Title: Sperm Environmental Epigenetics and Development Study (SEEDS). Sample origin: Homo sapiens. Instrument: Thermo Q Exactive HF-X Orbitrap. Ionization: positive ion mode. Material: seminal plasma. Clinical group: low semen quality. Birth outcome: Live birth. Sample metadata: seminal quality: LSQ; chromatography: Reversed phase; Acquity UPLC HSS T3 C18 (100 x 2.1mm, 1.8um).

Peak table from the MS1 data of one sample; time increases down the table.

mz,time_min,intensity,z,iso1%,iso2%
268.1519,4.96,5.2e6,-,-,-
802.6630,4.96,4.3e6,-,-,-
182.0812,4.96,2.5e6,-,-,-
517.4977,4.96,2.0e6,-,-,-
136.0759,4.98,4.1e6,-,-,-
247.1673,4.98,1.6e6,-,-,-
165.0548,4.98,1.0e6,-,-,-
157.0837,5.00,1.9e7,1,6,-
134.9966,5.00,1.2e7,-,-,-
166.9850,5.00,6.2e6,-,-,-
351.1445,5.00,4.0e6,-,-,-
135.1017,5.00,1.6e6,-,-,-
784.3720,5.05,4.5e6,2,106,-
535.2682,5.05,3.0e6,-,-,-
160.0969,5.05,2.4e6,-,-,-
246.1788,5.05,1.8e6,-,-,-
690.5010,5.05,1.5e6,-,-,-
828.6009,5.05,1.2e6,-,-,-
828.4003,5.05,1.1e6,-,-,-
690.8355,5.05,8.3e5,-,-,-
181.0721,5.07,9.1e6,-,-,-
690.6678,5.07,1.9e6,-,-,-
765.3763,5.07,1.9e6,-,-,-
535.5195,5.07,1.8e6,-,-,-
637.9816,5.07,1.6e6,3,61,-
638.1484,5.07,1.2e6,3,75,-
143.0340,5.07,1.2e6,-,-,-
551.0688,5.12,6.1e6,-,-,-
688.3335,5.12,4.3e6,-,-,-
521.5705,5.12,1.2e6,-,-,-
132.9584,5.15,1.4e7,-,-,-
134.9965,5.15,1.3e7,1,2,-
196.0030,5.15,9.0e6,-,-,-
114.0915,5.15,5.1e6,-,-,-
140.0683,5.15,4.7e6,-,-,-
136.9897,5.15,4.6e6,-,-,-
136.0735,5.15,2.1e6,-,-,-
83.0216,5.15,1.6e6,-,-,-
491.7698,5.18,1.3e7,2,49,-
642.7291,5.18,1.2e7,-,-,-
642.9296,5.18,1.1e7,-,-,-
643.1302,5.18,6.7e6,-,-,-
535.7752,5.18,5.7e6,3,57,-
535.9424,5.18,4.6e6,-,-,-
803.1600,5.18,3.7e6,-,-,-
803.4108,5.18,2.9e6,-,-,-
643.3308,5.18,2.7e6,-,-,-
803.6612,5.18,1.7e6,-,-,-
536.2763,5.18,1.4e6,-,-,-
143.0340,5.18,1.1e6,-,-,-
803.9117,5.18,8.9e5,-,-,-
124.0735,5.18,8.7e5,-,-,-
261.1310,5.20,7.3e6,-,-,-
302.1962,5.20,2.5e6,-,-,-
130.1592,5.20,1.7e6,-,-,-
247.2093,5.23,1.4e6,-,-,-
523.2497,5.25,1.8e7,-,-,-
132.1021,5.25,8.3e6,-,-,-
648.5395,5.25,5.0e6,-,-,-
237.0793,5.25,3.9e6,1,8,-
438.2296,5.28,1.3e6,-,-,-
437.9786,5.31,1.6e6,2,45,-
182.0813,5.33,1.5e6,-,-,-
163.9767,5.36,1.6e7,-,-,-
132.9584,5.36,1.2e7,-,-,-
671.3169,5.38,2.0e7,-,-,-
671.0661,5.38,1.5e7,-,-,-
437.8762,5.43,3.7e6,-,-,-
95.0492,5.43,3.3e6,-,-,-
109.0649,5.43,2.6e6,-,-,-
590.2775,5.46,4.9e6,-,-,-
590.0269,5.46,3.6e6,-,-,-
648.7357,5.46,2.0e6,-,-,-
706.9445,5.48,8.9e6,-,-,-
706.7440,5.48,8.4e6,-,-,-
163.9767,5.51,1.6e7,-,-,-
190.0500,5.54,1.4e7,-,-,-
556.5054,5.54,1.2e6,-,-,-
417.8240,5.56,1.7e7,-,-,-
522.5300,5.56,1.5e7,-,-,-
417.6234,5.56,1.4e7,-,-,-
695.7025,5.56,1.4e7,-,-,-
132.9584,5.56,1.3e7,1,2,-
258.1700,5.56,7.7e6,-,-,-
474.9850,5.56,1.3e6,-,-,-
474.7342,5.56,1.1e6,2,51,-
139.0730,5.59,1.4e7,-,-,-
120.0809,5.59,6.0e6,-,-,-
621.0737,5.61,2.3e6,-,-,-
173.0289,5.64,1.7e7,-,-,-
104.1071,5.66,1.5e7,-,-,-
132.9584,5.66,1.3e7,-,-,-
166.9850,5.66,7.2e6,-,-,-
450.5615,5.66,1.8e6,-,-,-
259.2092,5.66,9.0e5,-,-,-
130.0501,5.69,2.7e6,-,-,-
691.3101,5.69,9.3e5,-,-,-
281.0991,5.72,1.4e7,-,-,-
186.1238,5.72,6.9e6,-,-,-
522.2745,5.72,5.9e6,-,-,-
